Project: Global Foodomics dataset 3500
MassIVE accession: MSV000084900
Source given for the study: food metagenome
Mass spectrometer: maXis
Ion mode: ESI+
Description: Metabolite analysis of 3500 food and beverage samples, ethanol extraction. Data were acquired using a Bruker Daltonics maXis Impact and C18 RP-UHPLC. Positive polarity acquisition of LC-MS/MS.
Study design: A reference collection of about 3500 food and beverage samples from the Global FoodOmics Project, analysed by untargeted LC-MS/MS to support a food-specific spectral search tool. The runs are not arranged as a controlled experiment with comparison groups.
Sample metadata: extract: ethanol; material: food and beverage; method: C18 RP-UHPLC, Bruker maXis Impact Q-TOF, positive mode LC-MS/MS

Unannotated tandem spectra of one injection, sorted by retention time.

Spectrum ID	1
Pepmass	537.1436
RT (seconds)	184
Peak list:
'177.0223': 739
'195.0333': 761
'196.0357': 97
'205.0173': 258
'223.0281': 1000
'232.0320': 163
'241.0386': 937
'242.0428': 105
'288.0486': 186
'325.0742': 308
'353.0707': 472
'371.0801': 533
'372.0823': 135
'389.0907': 203

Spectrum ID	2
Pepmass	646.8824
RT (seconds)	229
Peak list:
'129.1054': 44
'130.0493': 68
'147.0765': 197
'173.1308': 96
'201.1246': 93
'216.0990': 42
'226.1548': 135
'227.1021': 64
'244.1290': 1000
'245.1313': 161
'369.2503': 39
'438.3072': 74
'634.4296': 69
'644.0159': 42

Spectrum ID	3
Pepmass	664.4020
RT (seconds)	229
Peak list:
'129.1053': 91
'181.0978': 45
'229.1546': 141
'408.2604': 54
'436.2574': 184
'437.2585': 49
'450.2704': 56
'521.3468': 77
'540.0031': 70
'549.3395': 228
'550.3414': 67
'622.0308': 1000
'623.0359': 118
'664.4048': 118

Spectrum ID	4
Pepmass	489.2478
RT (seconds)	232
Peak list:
'101.0696': 153
'120.0809': 538
'121.0826': 121
'166.0863': 798
'183.1499': 222
'188.0927': 137
'202.0912': 130
'237.1242': 181
'255.1073': 159
'272.1367': 574
'315.1779': 427
'375.1817': 381
'403.1763': 1000
'404.1803': 203

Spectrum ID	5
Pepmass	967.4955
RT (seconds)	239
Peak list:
'116.0698': 28
'186.0759': 35
'204.0848': 44
'213.1237': 1000
'214.1263': 117
'290.0860': 99
'308.0981': 36
'312.1899': 41
'366.1375': 34
'654.3853': 43
'673.2281': 20
'850.5021': 25
'949.5717': 44

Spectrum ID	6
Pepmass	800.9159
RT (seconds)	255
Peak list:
'129.1017': 152
'132.0760': 280
'215.1387': 361
'226.0804': 271
'233.1285': 285
'243.1089': 1000
'261.1228': 387
'373.1541': 191
'390.1780': 704
'391.1778': 198
'424.1881': 241
'495.2207': 230
'503.2619': 180
'623.3214': 232

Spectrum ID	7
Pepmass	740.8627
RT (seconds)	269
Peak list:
'166.0861': 127
'185.0910': 137
'217.1362': 127
'226.1572': 198
'233.0954': 252
'245.1324': 148
'261.0936': 96
'263.1393': 1000
'264.1417': 128
'389.2181': 125
'588.3061': 102
'610.8266': 81
'611.3218': 134
'714.3881': 162

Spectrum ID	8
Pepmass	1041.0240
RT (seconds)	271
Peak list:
'186.0767': 40
'204.0872': 66
'263.1393': 110
'290.0845': 62
'308.0976': 25
'360.1927': 1000
'361.1951': 155
'366.1378': 44
'459.2575': 42
'654.3830': 24
'655.3847': 22
'949.5717': 33

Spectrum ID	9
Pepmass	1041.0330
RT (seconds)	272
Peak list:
'126.0557': 44
'186.0748': 44
'204.0832': 74
'263.1394': 178
'274.0906': 53
'290.0863': 80
'360.1927': 1000
'361.1949': 213
'362.1984': 45
'366.1384': 56
'459.2596': 39
'715.4175': 33
'897.9723': 40
'898.4500': 38

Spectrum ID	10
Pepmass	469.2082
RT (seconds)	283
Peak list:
'243.0884': 958
'244.0910': 161
'257.1042': 46
'378.1551': 1000
'379.1579': 178
'380.1547': 59

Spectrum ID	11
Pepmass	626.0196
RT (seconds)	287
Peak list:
'477.9877': 21
'478.9910': 28
'540.0061': 29
'541.0066': 68
'559.0187': 32
'622.0305': 119
'623.0312': 1000
'624.0334': 149

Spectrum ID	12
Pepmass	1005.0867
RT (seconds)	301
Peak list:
'136.0756': 240
'199.1808': 190
'227.1747': 324
'258.1081': 168
'292.1286': 361
'342.2383': 309
'390.2392': 177
'421.1727': 301
'518.2983': 199
'534.2557': 178
'647.3394': 517
'648.3428': 212
'995.6015': 108
'1005.0856': 1000

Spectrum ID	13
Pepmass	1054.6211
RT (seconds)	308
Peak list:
'136.0756': 235
'199.1809': 185
'227.1753': 355
'258.1088': 180
'292.1290': 364
'390.2398': 189
'421.1720': 359
'441.3067': 328
'518.2980': 264
'534.2590': 177
'647.3400': 664
'648.3428': 236
'956.5463': 143
'1054.6200': 1000

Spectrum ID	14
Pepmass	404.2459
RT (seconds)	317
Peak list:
'110.0277': 27
'134.0274': 73
'146.0306': 22
'152.1449': 66
'153.1538': 38
'154.1588': 105
'156.1376': 38
'218.1212': 1000
'219.1243': 112
'220.1210': 46

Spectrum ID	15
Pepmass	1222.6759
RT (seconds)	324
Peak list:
'226.1197': 262
'227.1042': 240
'300.1902': 203
'340.1607': 230
'453.2451': 262
'455.2638': 347
'583.3218': 768
'584.3256': 392
'638.3511': 318
'698.3872': 1000
'699.3942': 282
'707.3760': 189
'1032.6136': 351
'1033.6094': 246

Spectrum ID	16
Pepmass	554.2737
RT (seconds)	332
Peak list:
'95.0862': 85
'109.0989': 36
'119.0860': 46
'234.2212': 675
'235.2246': 166
'276.2314': 1000
'277.2381': 154
'294.2447': 436
'295.2482': 67

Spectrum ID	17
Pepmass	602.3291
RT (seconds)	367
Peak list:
'264.2647': 77
'265.2560': 43
'282.2799': 206
'300.2903': 85
'301.2925': 52
'324.2849': 87
'342.3003': 1000
'343.3032': 184
'344.3082': 38
'487.0508': 42

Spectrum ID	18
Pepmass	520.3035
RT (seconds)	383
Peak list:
'121.0656': 438
'122.0678': 64
'125.0003': 339
'165.0916': 343
'169.0253': 189
'184.0766': 52
'209.1194': 105
'247.2004': 130
'291.2313': 148
'351.1208': 1000
'352.1222': 155
'477.2611': 263
'478.2650': 107
'520.3058': 235

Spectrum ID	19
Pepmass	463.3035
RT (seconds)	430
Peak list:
'119.0501': 132
'123.0453': 153
'135.1191': 36
'136.0759': 1000
'137.0762': 67
'147.0456': 96
'165.0549': 707
'166.0585': 49
'182.0807': 833
'183.0854': 131
'265.2538': 41
'446.3295': 56
'463.3052': 734

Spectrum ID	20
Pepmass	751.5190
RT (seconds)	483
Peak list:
'73.0277': 59
'291.2281': 65
'579.5226': 81
'751.5217': 1000

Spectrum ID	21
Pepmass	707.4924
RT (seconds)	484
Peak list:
'706.4820': 49
'707.4171': 70
'707.4932': 1000

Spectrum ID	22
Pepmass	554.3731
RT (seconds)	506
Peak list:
'551.3644': 79
'554.3729': 1000

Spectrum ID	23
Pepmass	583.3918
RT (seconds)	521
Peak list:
'558.0193': 50
'583.3916': 1000

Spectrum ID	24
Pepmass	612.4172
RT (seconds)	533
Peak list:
'264.2710': 44
'612.4166': 1000

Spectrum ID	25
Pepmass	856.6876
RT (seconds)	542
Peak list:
'125.0001': 35
'184.0740': 1000
'185.0786': 76
'283.0203': 57
'284.0200': 22
'577.5286': 34
'856.6819': 118

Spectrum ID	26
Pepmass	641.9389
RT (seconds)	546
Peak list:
'563.3871': 63
'639.4104': 55
'641.9385': 1000

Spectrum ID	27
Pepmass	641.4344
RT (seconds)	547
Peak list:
'641.4350': 1000

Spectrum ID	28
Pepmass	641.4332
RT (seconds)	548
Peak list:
'639.4155': 57
'641.4348': 1000

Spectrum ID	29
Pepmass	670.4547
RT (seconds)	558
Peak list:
'575.5005': 48
'577.5196': 60
'670.4581': 1000

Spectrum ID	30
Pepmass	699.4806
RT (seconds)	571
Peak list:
'121.1039': 55
'135.1148': 34
'155.0037': 36
'215.1523': 42
'247.2467': 39
'265.2532': 95
'339.2889': 59
'577.5189': 57
'599.5007': 69
'601.5225': 54
'603.5337': 490
'604.5364': 211
'605.5552': 114
'699.4774': 1000

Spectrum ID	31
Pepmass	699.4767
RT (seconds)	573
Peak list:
'121.1001': 63
'155.0122': 49
'173.0215': 47
'247.2447': 62
'265.2547': 78
'339.2914': 98
'505.3349': 53
'577.5082': 79
'600.5115': 45
'601.5194': 64
'603.5358': 571
'604.5392': 192
'605.5438': 124
'699.4788': 1000

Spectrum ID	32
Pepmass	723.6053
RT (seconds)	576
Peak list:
'120.9678': 43
'155.0113': 41
'265.2536': 29
'441.2427': 29
'603.5355': 95
'604.5378': 75
'605.5529': 92
'625.5130': 104
'626.5210': 38
'627.5312': 46
'723.6023': 1000

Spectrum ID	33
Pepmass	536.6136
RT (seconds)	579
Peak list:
'536.6138': 1000

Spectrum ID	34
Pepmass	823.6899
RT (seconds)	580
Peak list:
'547.4724': 141
'548.4860': 96
'549.4855': 46
'569.4554': 133
'570.4572': 61
'635.6006': 40
'636.5920': 39
'687.6181': 40
'823.6797': 1000

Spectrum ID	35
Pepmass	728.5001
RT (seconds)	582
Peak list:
'175.1356': 35
'184.0737': 88
'505.3386': 51
'605.5546': 65
'606.5571': 62
'621.4176': 44
'626.5254': 31
'627.5337': 66
'628.5453': 30
'631.5648': 134
'632.5695': 42
'725.5035': 42
'728.4980': 1000

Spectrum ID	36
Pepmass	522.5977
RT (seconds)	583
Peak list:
'381.3386': 48
'522.5992': 1000

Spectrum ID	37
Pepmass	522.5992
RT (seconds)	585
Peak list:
'522.5968': 1000

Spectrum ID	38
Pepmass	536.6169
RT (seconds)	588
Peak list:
'282.2781': 87
'536.6143': 1000

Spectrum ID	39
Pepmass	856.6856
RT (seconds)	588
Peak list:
'184.0734': 1000
'185.0784': 57
'283.0206': 61
'715.6537': 26
'856.6764': 153

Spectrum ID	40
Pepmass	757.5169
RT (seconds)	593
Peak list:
'184.0735': 1000
'185.0789': 42
'755.4627': 61
'757.5163': 810

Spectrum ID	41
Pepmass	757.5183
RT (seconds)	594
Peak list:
'117.0885': 34
'157.1260': 33
'184.0741': 970
'185.0777': 53
'447.2934': 33
'755.4600': 86
'757.5181': 1000

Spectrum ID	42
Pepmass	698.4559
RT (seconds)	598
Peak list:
'155.0110': 62
'247.2434': 68
'265.2527': 158
'339.2999': 60
'575.5076': 62
'577.5142': 130
'599.4973': 142
'600.5153': 65
'601.5100': 76
'603.5369': 852
'604.5388': 243
'605.5435': 77
'675.4556': 63
'698.4538': 1000

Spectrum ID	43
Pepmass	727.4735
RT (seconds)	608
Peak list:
'184.0764': 61
'475.2927': 37
'604.5488': 54
'605.5488': 73
'626.5179': 78
'627.5306': 88
'631.5624': 132
'632.5711': 90
'649.4128': 43
'704.4658': 62
'704.9756': 44
'724.5029': 42
'725.5012': 64
'727.4744': 1000

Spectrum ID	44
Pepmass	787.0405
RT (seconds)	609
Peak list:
'184.0731': 1000
'185.0767': 52
'785.5306': 57
'787.0427': 300

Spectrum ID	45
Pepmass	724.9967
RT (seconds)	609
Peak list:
'120.9641': 525
'603.5306': 1000
'604.5323': 300
'605.5453': 314
'606.5560': 320
'625.5175': 904
'626.5163': 272
'627.5319': 418
'628.5327': 231
'631.5617': 406
'704.9796': 198
'723.4949': 884

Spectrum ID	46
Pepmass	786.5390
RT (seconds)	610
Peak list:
'184.0738': 1000
'185.0765': 47
'603.5361': 20
'786.5383': 321

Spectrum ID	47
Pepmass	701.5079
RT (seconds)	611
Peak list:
'121.1006': 79
'135.1146': 63
'155.0113': 68
'265.2527': 159
'339.2909': 137
'578.5087': 52
'601.5172': 95
'603.5367': 1000
'604.5375': 482
'605.5507': 423
'606.5487': 136
'698.4518': 123
'698.9530': 85
'699.4682': 62

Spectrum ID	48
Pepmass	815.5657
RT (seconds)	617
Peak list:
'184.0732': 842
'185.0772': 58
'237.2191': 38
'389.2532': 36
'447.2949': 47
'505.3452': 32
'547.4758': 120
'548.4717': 43
'631.5860': 28
'633.5858': 201
'634.5864': 46
'679.4558': 40
'737.4985': 35
'815.5594': 1000

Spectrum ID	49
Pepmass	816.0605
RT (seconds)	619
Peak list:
'184.0745': 753
'185.0756': 44
'237.2259': 24
'389.2429': 21
'447.2970': 32
'505.3317': 50
'547.4719': 131
'548.4877': 54
'621.4181': 29
'633.5848': 165
'634.5882': 71
'795.5327': 25
'814.5596': 61
'816.0629': 1000

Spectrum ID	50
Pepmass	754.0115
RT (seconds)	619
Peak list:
'87.0415': 434
'184.0758': 1000
'417.2561': 424
'631.5621': 633
'751.5273': 1000

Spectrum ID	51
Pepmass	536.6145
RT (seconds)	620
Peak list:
'281.2941': 22
'282.2811': 97
'283.2828': 24
'284.3360': 27
'336.8116': 43
'536.6143': 1000

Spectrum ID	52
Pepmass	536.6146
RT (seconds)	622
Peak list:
'281.2948': 30
'282.2796': 110
'299.3094': 24
'336.8006': 22
'381.8071': 22
'426.7956': 51
'536.6136': 1000

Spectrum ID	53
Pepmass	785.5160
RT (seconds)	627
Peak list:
'87.0441': 25
'184.0733': 1000
'185.0762': 54
'475.2860': 42
'533.3284': 21
'649.4167': 20
'762.5178': 29
'785.5137': 708

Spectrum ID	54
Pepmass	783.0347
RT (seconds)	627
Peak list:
'87.0434': 113
'184.0735': 1000
'185.0765': 49
'203.1336': 51
'475.2856': 92
'533.3331': 85
'547.4711': 55
'591.3612': 48
'762.5126': 73

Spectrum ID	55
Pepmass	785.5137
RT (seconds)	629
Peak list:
'87.0463': 23
'184.0736': 1000
'185.0785': 46
'200.1210': 40
'533.3121': 30
'591.3715': 29
'763.0143': 26
'785.5132': 689

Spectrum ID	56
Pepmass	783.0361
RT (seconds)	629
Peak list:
'184.0729': 1000
'185.0750': 44
'417.2418': 46
'780.5702': 58

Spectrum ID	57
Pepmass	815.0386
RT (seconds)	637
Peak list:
'184.0737': 220
'185.0789': 28
'200.1210': 34
'203.1284': 26
'417.2495': 68
'475.2929': 60
'533.3301': 28
'547.4695': 54
'633.5788': 30
'649.4063': 46
'765.5057': 27
'791.5305': 37
'792.0344': 31
'815.0366': 1000

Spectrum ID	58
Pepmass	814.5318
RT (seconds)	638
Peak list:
'87.0479': 27
'184.0741': 179
'200.1174': 29
'417.2368': 34
'418.2477': 29
'533.3300': 44
'547.4779': 115
'591.3661': 40
'633.5812': 47
'649.4186': 41
'791.5269': 26
'792.0327': 48
'814.5368': 1000

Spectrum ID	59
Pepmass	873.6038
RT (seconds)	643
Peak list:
'157.1038': 47
'184.0757': 28
'237.2228': 35
'389.2521': 34
'447.2992': 46
'505.3354': 43
'547.4734': 480
'548.4733': 196
'549.4791': 93
'563.3713': 33
'621.4097': 45
'679.4597': 32
'737.4937': 29
'873.6031': 1000

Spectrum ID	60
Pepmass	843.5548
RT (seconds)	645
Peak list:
'184.0738': 40
'200.1252': 40
'359.2058': 29
'417.2391': 39
'475.2898': 33
'533.3240': 26
'547.4683': 47
'591.3741': 34
'707.4496': 33
'765.5004': 36
'820.5582': 29
'841.0829': 28
'841.5837': 33
'843.5572': 1000

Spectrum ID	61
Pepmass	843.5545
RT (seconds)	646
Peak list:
'87.0428': 26
'157.1239': 46
'184.0723': 34
'229.1435': 26
'417.2451': 32
'475.2838': 54
'533.3290': 55
'547.4719': 51
'591.3792': 35
'649.4117': 32
'707.4561': 39
'820.5453': 31
'821.5582': 26
'843.5572': 1000

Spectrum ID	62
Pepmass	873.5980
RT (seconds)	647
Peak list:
'175.1355': 30
'184.0738': 31
'186.1228': 35
'237.2204': 52
'447.2942': 43
'505.3371': 40
'547.4722': 569
'548.4717': 242
'549.4770': 47
'621.4169': 71
'622.3999': 30
'679.4672': 46
'737.5048': 33
'873.6022': 1000

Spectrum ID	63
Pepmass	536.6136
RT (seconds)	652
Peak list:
'281.2945': 51
'282.2800': 123
'283.2876': 39
'299.3073': 34
'336.8046': 61
'363.1779': 50
'381.7990': 39
'426.8003': 32
'533.5464': 56
'536.6129': 1000

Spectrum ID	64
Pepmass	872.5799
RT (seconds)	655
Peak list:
'87.0447': 35
'200.1229': 43
'237.2208': 46
'417.2433': 34
'475.2926': 41
'533.3292': 49
'547.4720': 357
'548.4797': 96
'549.4794': 35
'591.3636': 31
'649.4080': 34
'707.4645': 43
'765.4993': 36
'872.5784': 1000

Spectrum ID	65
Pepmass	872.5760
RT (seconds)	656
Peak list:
'87.0446': 47
'157.1216': 27
'237.2198': 22
'417.2425': 40
'475.2868': 35
'533.3270': 40
'547.4743': 262
'548.4746': 76
'591.3738': 26
'649.4161': 39
'707.4553': 43
'765.4973': 27
'870.1021': 27
'872.5769': 1000

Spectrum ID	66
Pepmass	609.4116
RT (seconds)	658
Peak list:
'331.2089': 54
'389.2560': 52
'409.2651': 70
'467.8184': 44
'563.3834': 55
'607.5318': 69
'609.4146': 1000

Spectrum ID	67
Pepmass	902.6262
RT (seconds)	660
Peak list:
'99.0805': 28
'186.1250': 30
'389.2543': 49
'547.4758': 32
'548.4892': 27
'563.3752': 48
'680.4600': 27
'737.5032': 54
'902.6228': 1000

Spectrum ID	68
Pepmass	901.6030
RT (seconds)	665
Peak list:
'81.0331': 26
'87.0451': 41
'157.1237': 24
'258.1672': 29
'475.2891': 27
'533.3278': 33
'591.3677': 51
'649.4147': 27
'707.4552': 30
'765.4933': 33
'881.5941': 29
'899.1290': 34
'899.6188': 33
'901.5974': 1000

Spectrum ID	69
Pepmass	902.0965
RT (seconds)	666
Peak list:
'87.0438': 45
'200.1196': 26
'258.1615': 34
'417.2487': 28
'475.2940': 44
'533.3320': 52
'591.3730': 34
'649.4104': 55
'707.4471': 46
'766.5024': 32
'878.5892': 26
'899.1206': 27
'899.6170': 30
'902.0997': 1000

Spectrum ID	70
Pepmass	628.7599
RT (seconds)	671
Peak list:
'380.2459': 27
'447.2927': 48
'505.3289': 32
'583.8901': 30
'621.4182': 44
'628.7615': 1000

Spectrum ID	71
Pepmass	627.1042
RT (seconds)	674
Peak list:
'313.2043': 70
'409.2706': 77
'505.3431': 89
'542.0054': 91
'560.0168': 78
'621.4229': 90
'623.0375': 72
'623.3778': 69
'624.0360': 1000
'624.3921': 96
'625.0348': 239
'625.2974': 69
'625.3975': 89

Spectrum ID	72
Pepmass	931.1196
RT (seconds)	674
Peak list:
'175.1311': 29
'186.1264': 33
'200.1248': 45
'475.2933': 39
'533.3240': 27
'591.3683': 37
'649.4188': 27
'679.4578': 25
'707.4501': 36
'765.4935': 37
'823.5419': 61
'928.1491': 33
'928.6321': 24
'931.1182': 1000

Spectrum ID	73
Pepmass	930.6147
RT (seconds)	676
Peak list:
'87.0455': 34
'99.0814': 33
'200.1234': 33
'417.2526': 31
'475.2891': 40
'533.3315': 44
'591.3683': 42
'592.3725': 33
'649.4135': 55
'707.4608': 48
'765.5011': 33
'928.1453': 45
'928.6482': 36
'930.6208': 1000

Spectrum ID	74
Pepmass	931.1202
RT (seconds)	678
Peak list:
'115.0743': 23
'175.1332': 21
'475.2859': 52
'533.3309': 31
'649.3968': 26
'650.4165': 22
'707.4597': 48
'708.4501': 23
'765.5019': 26
'823.5275': 20
'881.5798': 25
'928.1473': 23
'929.1508': 30
'931.1193': 1000

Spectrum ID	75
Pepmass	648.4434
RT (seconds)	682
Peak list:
'505.3324': 55
'648.4410': 1000

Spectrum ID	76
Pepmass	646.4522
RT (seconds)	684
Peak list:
'438.2872': 697
'447.3008': 1000
'525.8529': 723

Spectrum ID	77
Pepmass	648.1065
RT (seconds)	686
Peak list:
'117.0924': 29
'380.2546': 19
'389.2510': 20
'409.2730': 29
'438.2903': 19
'505.3301': 29
'563.3781': 19
'621.4390': 18
'632.1051': 18
'648.1057': 1000

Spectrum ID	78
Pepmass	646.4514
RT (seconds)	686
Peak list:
'371.2435': 374
'389.2510': 857
'409.2704': 778
'438.2839': 700
'438.7873': 458
'447.2893': 488
'467.3099': 512
'505.3363': 458
'621.4240': 1000
'632.4246': 705

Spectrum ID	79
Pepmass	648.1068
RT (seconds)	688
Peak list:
'117.0906': 15
'389.2480': 30
'400.2641': 22
'409.2709': 21
'409.7670': 17
'438.2842': 20
'447.2971': 16
'467.3197': 22
'496.3320': 22
'505.3344': 19
'563.3808': 19
'621.4295': 25
'632.4205': 36
'648.1064': 1000

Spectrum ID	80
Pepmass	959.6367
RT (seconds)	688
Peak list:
'117.0914': 23
'157.1213': 31
'158.1273': 26
'177.1184': 30
'200.1167': 22
'533.3332': 36
'591.3763': 49
'650.4292': 22
'707.4647': 24
'765.4901': 36
'823.5324': 35
'957.1669': 29
'957.6718': 32
'959.6405': 1000

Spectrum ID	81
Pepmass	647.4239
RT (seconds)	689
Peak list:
'351.2299': 47
'389.2471': 42
'409.2623': 84
'438.2856': 82
'447.2967': 62
'475.2958': 56
'496.3350': 53
'505.3383': 59
'525.3525': 49
'563.3712': 41
'621.4205': 61
'632.0861': 98
'632.4155': 63
'647.4248': 1000

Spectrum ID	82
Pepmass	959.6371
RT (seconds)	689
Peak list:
'117.0926': 33
'273.1889': 23
'475.2897': 37
'533.3237': 25
'591.3701': 30
'649.4069': 29
'707.4639': 38
'765.4954': 23
'823.5535': 29
'824.5464': 31
'881.5906': 33
'957.1588': 33
'957.6572': 28
'959.6415': 1000

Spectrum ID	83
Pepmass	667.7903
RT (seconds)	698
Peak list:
'175.1409': 47
'447.2959': 46
'475.2813': 61
'591.3748': 39
'632.4230': 40
'651.4307': 43
'651.7663': 61
'667.7850': 1000

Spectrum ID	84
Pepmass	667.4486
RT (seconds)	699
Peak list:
'351.2428': 33
'380.2510': 54
'394.2445': 49
'447.2937': 34
'452.2879': 40
'467.3089': 34
'496.3205': 29
'505.3381': 46
'563.3687': 31
'621.4262': 34
'651.7672': 45
'652.1078': 31
'665.4993': 37
'667.4501': 1000

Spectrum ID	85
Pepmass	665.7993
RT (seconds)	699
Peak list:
'136.0646': 473
'423.2683': 551
'534.3367': 430
'539.3389': 551
'651.4288': 1000
'651.7734': 565
'652.0878': 507
'652.4355': 440
'663.4554': 372

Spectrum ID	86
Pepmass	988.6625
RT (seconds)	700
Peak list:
'87.0450': 46
'99.0798': 36
'117.0917': 41
'591.3805': 37
'707.4524': 57
'986.6906': 44
'988.6632': 1000

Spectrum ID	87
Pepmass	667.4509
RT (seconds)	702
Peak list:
'87.0439': 23
'117.0917': 20
'417.2422': 27
'438.2915': 45
'447.2912': 24
'452.2819': 26
'481.3068': 32
'505.3358': 22
'525.3701': 25
'533.3364': 28
'621.4043': 20
'651.4433': 24
'652.1004': 20
'667.4514': 1000

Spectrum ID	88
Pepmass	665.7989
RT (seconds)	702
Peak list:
'117.0920': 522
'380.2644': 528
'409.2742': 677
'417.2508': 652
'447.2968': 969
'467.3053': 609
'467.8147': 584
'475.2884': 584
'496.3276': 677
'533.3181': 491
'621.4262': 1000
'651.4257': 621
'651.7830': 609
'652.1123': 484

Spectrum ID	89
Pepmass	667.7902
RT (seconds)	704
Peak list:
'380.2481': 24
'389.2453': 26
'409.2681': 16
'438.2880': 37
'447.2930': 17
'467.3123': 26
'496.3264': 20
'505.3363': 20
'510.3371': 18
'563.3777': 17
'612.4210': 16
'651.7726': 34
'652.1124': 18
'667.7890': 1000

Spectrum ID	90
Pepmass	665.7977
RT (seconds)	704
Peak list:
'186.1223': 651
'331.2100': 698
'380.2437': 802
'390.2655': 667
'417.2419': 1000
'423.2620': 635
'429.2952': 603
'447.2931': 937
'496.8289': 619
'505.3354': 635
'563.3817': 944
'621.4071': 714
'651.7725': 683
'663.4650': 857

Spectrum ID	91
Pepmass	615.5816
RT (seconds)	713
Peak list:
'613.4796': 31
'615.5806': 1000
